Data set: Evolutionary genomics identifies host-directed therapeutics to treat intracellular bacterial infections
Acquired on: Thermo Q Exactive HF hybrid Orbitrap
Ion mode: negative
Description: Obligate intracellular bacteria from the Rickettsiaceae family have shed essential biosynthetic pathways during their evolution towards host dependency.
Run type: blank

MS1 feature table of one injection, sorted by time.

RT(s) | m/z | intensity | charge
515 | 210.0489 | 7.0e4 | -
515 | 339.1496 | 7.0e4 | -
515 | 113.0244 | 6.9e4 | -
515 | 98.9391 | 6.8e4 | -
515 | 177.0404 | 6.7e4 | -
516 | 250.0184 | 3.0e5 | -
516 | 453.0898 | 2.7e5 | -
516 | 336.0203 | 7.9e4 | -
516 | 421.1526 | 7.6e4 | -
516 | 400.1121 | 6.9e4 | -
516 | 656.3058 | 6.5e4 | -
516 | 233.0154 | 6.2e4 | -
516 | 62.0180 | 5.2e4 | -
516 | 443.1350 | 2.1e5 | -
516 | 269.0459 | 1.3e5 | -
516 | 507.2163 | 7.0e4 | -
516 | 401.1184 | 2.7e5 | -
516 | 368.0288 | 2.2e5 | -
516 | 208.0517 | 1.6e5 | -
516 | 391.1632 | 1.2e5 | -
516 | 626.1725 | 7.9e4 | -
516 | 324.0584 | 6.8e4 | -
516 | 308.9981 | 6.3e4 | -
516 | 574.2011 | 6.2e4 | -
516 | 403.1192 | 5.8e4 | -
516 | 355.1129 | 5.1e4 | -
517 | 90.9884 | 2.0e5 | -
517 | 399.9665 | 1.1e5 | -
517 | 296.0233 | 1.0e5 | -
517 | 455.0909 | 7.3e4 | -
517 | 235.0707 | 1.2e5 | -
517 | 154.9552 | 9.7e4 | -
517 | 96.9528 | 7.4e4 | -
517 | 573.0488 | 6.2e4 | -
517 | 88.9880 | 5.7e4 | -
518 | 153.0003 | 6.0e5 | -
518 | 390.0110 | 1.8e5 | -
518 | 286.0679 | 5.7e4 | -
518 | 343.9948 | 5.5e4 | -
518 | 328.0105 | 4.6e4 | -
